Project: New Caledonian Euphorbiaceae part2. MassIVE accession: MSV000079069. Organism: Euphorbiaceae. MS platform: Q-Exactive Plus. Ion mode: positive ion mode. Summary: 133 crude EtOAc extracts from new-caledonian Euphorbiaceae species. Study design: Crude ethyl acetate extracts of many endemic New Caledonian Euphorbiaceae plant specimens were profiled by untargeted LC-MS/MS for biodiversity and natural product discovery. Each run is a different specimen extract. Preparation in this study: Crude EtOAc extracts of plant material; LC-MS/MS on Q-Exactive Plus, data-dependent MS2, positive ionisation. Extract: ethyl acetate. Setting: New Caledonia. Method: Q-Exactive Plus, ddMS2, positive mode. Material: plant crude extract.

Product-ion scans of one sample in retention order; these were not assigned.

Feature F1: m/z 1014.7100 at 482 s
1013.7039: 944 / 1014.7070: 1000

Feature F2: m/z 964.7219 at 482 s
69.0710: 46 / 71.0867: 255 / 73.0660: 101 / 83.0867: 46 / 85.1023: 183 / 87.0452: 178 / 89.0609: 1000 / 97.1023: 49 / 117.0921: 67 / 133.0870: 212

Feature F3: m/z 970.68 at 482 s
969.6766: 994 / 970.6797: 1000

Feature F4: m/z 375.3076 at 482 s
55.0553: 81 / 57.0709: 192 / 69.0708: 1000 / 81.0710: 84 / 83.0864: 238 / 95.0866: 91 / 157.1019: 189 / 183.1179: 71 / 195.1176: 161 / 197.1339: 94 / 209.1335: 233 / 211.1489: 95 / 223.1489: 191 / 235.1492: 192 / 249.1650: 604 / 250.1725: 479 / 251.1802: 295 / 375.3060: 493

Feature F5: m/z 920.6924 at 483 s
69.0709: 42 / 71.0865: 278 / 73.0658: 107 / 83.0864: 44 / 85.1021: 186 / 87.0450: 148 / 89.0606: 1000 / 97.1021: 53 / 117.0919: 57 / 133.0866: 223

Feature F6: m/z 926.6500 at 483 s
925.6445: 1000 / 926.6479: 997

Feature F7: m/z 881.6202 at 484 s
64.0049: 16 / 881.6187: 1000

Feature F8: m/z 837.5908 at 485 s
837.5912: 1000

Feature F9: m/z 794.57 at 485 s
793.5652: 1000 / 794.5685: 867

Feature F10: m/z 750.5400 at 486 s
267.1203: 13 / 750.5425: 1000

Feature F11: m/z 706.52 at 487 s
705.5140: 981 / 706.5174: 1000

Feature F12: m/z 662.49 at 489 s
661.4874: 1000 / 662.4908: 818

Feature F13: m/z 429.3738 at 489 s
81.0706: 315 / 93.0705: 140 / 95.0862: 1000 / 107.0861: 319 / 109.1017: 586 / 119.0859: 228 / 121.1016: 414 / 123.1173: 182 / 133.1016: 284 / 135.1172: 323 / 147.1172: 342 / 149.1330: 239 / 161.1328: 228 / 163.1486: 360 / 175.1487: 142 / 189.1643: 273 / 191.1799: 705 / 203.1801: 300

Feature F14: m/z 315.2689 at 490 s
67.0551: 98 / 81.0706: 176 / 85.0655: 118 / 93.0705: 146 / 95.0862: 1000 / 107.0861: 237 / 109.1017: 585 / 119.0860: 123 / 121.1016: 779 / 123.1174: 238 / 133.1016: 132 / 135.1171: 151 / 147.1173: 120 / 149.1326: 99 / 161.1329: 122 / 175.1484: 104 / 201.1640: 102 / 297.2585: 110

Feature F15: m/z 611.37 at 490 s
89.0604: 102 / 201.0163: 1000 / 202.0195: 45 / 611.3717: 332

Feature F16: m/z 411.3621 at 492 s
81.0704: 360 / 93.0701: 188 / 95.0860: 1000 / 107.0858: 364 / 109.1015: 663 / 119.0857: 365 / 121.1014: 721 / 123.1172: 254 / 133.1013: 372 / 135.1169: 419 / 147.1169: 301 / 149.1324: 339 / 161.1325: 255 / 163.1482: 335 / 175.1481: 177 / 189.1637: 251 / 191.1795: 493 / 203.1796: 206

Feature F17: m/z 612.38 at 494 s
89.0602: 105 / 201.0161: 1000 / 202.0194: 130 / 612.3744: 212

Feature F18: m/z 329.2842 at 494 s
67.0549: 101 / 81.0705: 179 / 93.0704: 213 / 95.0860: 1000 / 105.0703: 87 / 107.0859: 249 / 109.1016: 403 / 119.0859: 86 / 121.1015: 862 / 123.1170: 149 / 133.1013: 76 / 135.1170: 115 / 145.1011: 68 / 147.1169: 97 / 149.1325: 96 / 161.1327: 101 / 163.1480: 82 / 201.1636: 70

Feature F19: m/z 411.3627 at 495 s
81.0704: 339 / 93.0702: 150 / 95.0860: 1000 / 107.0859: 333 / 109.1015: 627 / 119.0858: 357 / 121.1015: 647 / 123.1170: 175 / 133.1014: 285 / 135.1169: 410 / 147.1170: 264 / 149.1327: 300 / 161.1325: 219 / 163.1483: 287 / 175.1481: 163 / 189.1642: 257 / 191.1794: 400 / 203.1798: 177

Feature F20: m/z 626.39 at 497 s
201.0158: 1000 / 202.0192: 129 / 626.3900: 199

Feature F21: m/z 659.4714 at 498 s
58.0659: 26 / 375.1986: 26 / 376.2036: 6 / 659.4710: 1000

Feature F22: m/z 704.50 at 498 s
59.0612: 15 / 101.0716: 24 / 419.2263: 33 / 420.2314: 10 / 704.5016: 1000

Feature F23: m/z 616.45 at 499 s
331.1726: 33 / 616.4484: 1000

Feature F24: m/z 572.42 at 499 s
63.9053: 9 / 63.9091: 13 / 287.1461: 32 / 572.4219: 1000

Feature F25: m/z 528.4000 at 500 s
63.9167: 23 / 243.1206: 29 / 528.3960: 1000

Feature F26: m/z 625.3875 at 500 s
95.0861: 54 / 201.0160: 1000 / 311.2961: 44 / 625.3868: 679

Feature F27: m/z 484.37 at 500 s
64.0786: 27 / 64.0823: 10 / 199.0944: 16 / 484.3694: 1000

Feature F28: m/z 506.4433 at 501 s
57.0706: 98 / 64.0638: 42 / 71.0862: 73 / 81.0704: 41 / 83.0861: 41 / 89.0602: 138 / 95.0860: 50 / 311.2944: 1000 / 312.2978: 457

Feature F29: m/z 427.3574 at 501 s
57.0706: 401 / 69.0705: 606 / 71.0861: 395 / 81.0704: 563 / 83.0861: 367 / 95.0860: 1000 / 97.1016: 342 / 107.0859: 515 / 109.1015: 588 / 121.1014: 395 / 123.1170: 408 / 133.1012: 379 / 135.1169: 321 / 145.1011: 531 / 147.1168: 659 / 159.1167: 493 / 161.1325: 401 / 381.3514: 450

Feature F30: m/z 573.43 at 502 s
67.0549: 10 / 81.0704: 12 / 95.0860: 16 / 109.1016: 9 / 287.1462: 10 / 573.4314: 1000

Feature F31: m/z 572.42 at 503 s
81.0704: 15 / 89.0601: 17 / 95.0857: 12 / 287.1464: 43 / 315.1933: 12 / 572.4211: 1000

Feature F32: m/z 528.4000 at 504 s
89.0602: 18 / 243.1203: 24 / 528.3955: 1000

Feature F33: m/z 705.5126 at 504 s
81.0705: 15 / 95.0861: 12 / 109.1018: 7 / 121.1015: 6 / 705.5112: 1000

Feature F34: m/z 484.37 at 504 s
57.0706: 14 / 81.0703: 14 / 89.0601: 31 / 95.0858: 9 / 199.0943: 20 / 484.3689: 1000

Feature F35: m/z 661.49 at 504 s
57.0705: 5 / 81.0704: 12 / 89.0603: 5 / 95.0858: 5 / 107.0860: 6 / 109.1017: 5 / 349.1980: 11 / 661.4844: 1000

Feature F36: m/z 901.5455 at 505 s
499.2137: 224 / 500.2231: 51 / 501.2304: 164 / 517.2247: 71 / 527.2081: 156 / 529.2241: 207 / 545.2189: 1000 / 546.2220: 210 / 555.2026: 61 / 573.2136: 331 / 574.2156: 76 / 605.2405: 71

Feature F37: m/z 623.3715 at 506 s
201.0160: 1000 / 202.0193: 123 / 623.3710: 247

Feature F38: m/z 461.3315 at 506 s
55.0187: 86 / 57.0708: 402 / 71.0864: 354 / 73.0292: 293 / 77.0064: 89 / 85.1020: 191 / 87.0449: 170 / 105.0012: 605 / 119.0167: 1000 / 311.2953: 348 / 312.2982: 51

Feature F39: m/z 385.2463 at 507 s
102.0126: 388 / 118.9736: 63 / 160.9953: 776 / 273.1206: 1000 / 274.1229: 61 / 385.2465: 298

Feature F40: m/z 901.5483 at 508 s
69.0706: 43 / 486.2039: 47 / 499.2131: 240 / 500.2230: 50 / 501.2298: 172 / 517.2236: 71 / 527.2085: 158 / 529.2239: 205 / 530.2272: 51 / 545.2188: 1000 / 546.2218: 204 / 555.2031: 65 / 573.2134: 348 / 574.2160: 75 / 605.2394: 74

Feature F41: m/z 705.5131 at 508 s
69.0706: 6 / 81.0706: 15 / 85.0767: 6 / 89.0605: 14 / 93.0705: 6 / 95.0861: 13 / 107.0862: 8 / 109.1015: 11 / 705.5117: 1000

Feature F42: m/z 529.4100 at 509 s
60.0450: 6 / 71.0862: 6 / 81.0703: 6 / 89.0602: 19 / 93.0702: 5 / 95.0862: 7 / 107.0861: 5 / 529.4062: 1000

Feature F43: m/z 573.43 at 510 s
67.0549: 6 / 71.0860: 5 / 81.0704: 13 / 89.0602: 18 / 93.0703: 7 / 95.0863: 6 / 109.1017: 7 / 121.1016: 6 / 499.2132: 7 / 573.4331: 1000

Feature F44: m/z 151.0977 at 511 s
67.0296: 49 / 68.0500: 139 / 69.0453: 146 / 82.0655: 55 / 83.0608: 101 / 84.0561: 59 / 93.0451: 42 / 97.0763: 58 / 109.0647: 46 / 109.0763: 173 / 110.0715: 527 / 110.0832: 68 / 111.0793: 662 / 122.0713: 69 / 123.0917: 39 / 124.0869: 179 / 134.0711: 133 / 151.0976: 1000

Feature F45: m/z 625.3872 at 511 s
95.0860: 57 / 201.0160: 1000 / 625.3862: 439

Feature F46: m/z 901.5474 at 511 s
311.2946: 41 / 486.2045: 42 / 499.2128: 236 / 500.2125: 49 / 501.2302: 196 / 517.2231: 65 / 527.2080: 157 / 529.2239: 221 / 545.2185: 1000 / 546.2217: 220 / 555.2021: 71 / 573.2133: 363 / 574.2178: 66 / 605.2403: 89

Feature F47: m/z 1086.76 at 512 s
1085.7539: 868 / 1086.7566: 1000

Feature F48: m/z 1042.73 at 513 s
1041.7275: 901 / 1042.7301: 1000

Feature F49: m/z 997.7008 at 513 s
997.7011: 1000

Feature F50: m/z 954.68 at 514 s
953.2735: 8 / 953.6751: 961 / 954.6782: 1000

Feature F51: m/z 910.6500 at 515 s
909.6500: 915 / 910.6530: 1000

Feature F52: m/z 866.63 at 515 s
865.6239: 860 / 866.6274: 1000

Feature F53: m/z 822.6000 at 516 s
821.5964: 968 / 822.5995: 1000

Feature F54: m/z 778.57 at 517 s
777.5697: 1000 / 778.5731: 861

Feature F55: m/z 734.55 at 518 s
733.5432: 1000 / 734.5465: 818

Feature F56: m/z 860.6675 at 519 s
69.0707: 43 / 71.0864: 311 / 73.0657: 112 / 83.0865: 44 / 85.1020: 189 / 87.0449: 132 / 89.0605: 1000 / 97.1019: 66 / 117.0918: 45 / 133.0866: 254

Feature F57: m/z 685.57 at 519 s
57.0708: 328 / 69.0708: 50 / 71.0864: 280 / 73.0656: 84 / 83.0863: 47 / 85.1020: 206 / 87.0449: 69 / 89.0605: 1000 / 90.0638: 57 / 97.1019: 50 / 133.0865: 236

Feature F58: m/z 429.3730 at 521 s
57.0707: 414 / 69.0706: 506 / 71.0862: 429 / 81.0705: 1000 / 83.0861: 319 / 85.1018: 339 / 95.0861: 876 / 97.1017: 280 / 107.0860: 322 / 109.1016: 486 / 121.1015: 247 / 123.1173: 278 / 157.1014: 271 / 159.1170: 391 / 175.1121: 526 / 393.3513: 270 / 411.3626: 586 / 429.3730: 668

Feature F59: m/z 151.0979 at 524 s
67.0297: 90 / 68.0501: 146 / 69.0453: 128 / 82.0656: 58 / 83.0609: 102 / 84.0562: 72 / 97.0764: 59 / 109.0651: 39 / 109.0764: 180 / 110.0716: 539 / 110.0835: 83 / 111.0795: 723 / 122.0716: 54 / 123.0917: 41 / 124.0871: 171 / 134.0714: 118 / 135.0918: 48 / 151.0977: 1000

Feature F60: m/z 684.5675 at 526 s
57.0709: 292 / 69.0708: 43 / 71.0865: 286 / 73.0657: 75 / 83.0864: 55 / 85.1021: 219 / 87.0448: 78 / 89.0606: 1000 / 97.1020: 69 / 133.0866: 272
